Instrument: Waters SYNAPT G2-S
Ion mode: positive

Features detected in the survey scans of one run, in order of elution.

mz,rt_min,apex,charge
247.165,13.36,3.0e2,-
610.202,13.36,2.9e2,-
293.110,13.36,2.8e2,-
227.124,13.36,2.7e2,-
164.087,13.41,5.8e2,-
885.702,13.41,5.2e2,-
206.099,13.41,4.9e2,-
154.127,13.41,4.5e2,-
932.798,13.41,4.2e2,-
551.649,13.41,3.8e2,-
245.149,13.41,3.8e2,-
218.100,13.41,2.9e2,-
142.091,13.41,2.9e2,-
208.115,13.41,2.8e2,-
135.085,13.41,2.7e2,-
568.492,13.43,6.3e2,1
612.575,13.43,5.1e2,-
193.140,13.43,3.9e2,-
133.078,13.43,2.9e2,-
191.138,13.45,6.3e2,-
217.101,13.45,5.1e2,-
365.138,13.45,3.3e2,-
270.144,13.45,3.3e2,-
731.586,13.45,3.1e2,-
230.245,13.45,2.4e2,-
607.408,13.46,5.9e2,-
146.065,13.46,4.4e2,-
159.060,13.46,3.8e2,-
665.489,13.46,3.7e2,-
591.236,13.46,3.2e2,-
642.544,13.46,3.2e2,-
772.645,13.46,2.7e2,-
164.075,13.46,2.5e2,-
326.218,13.46,5.8e2,-
425.332,13.46,4.0e2,-
865.734,13.46,3.8e2,-
582.559,13.46,3.2e2,-
677.489,13.46,3.1e2,-
427.286,13.46,3.0e2,-
789.630,13.46,2.8e2,-
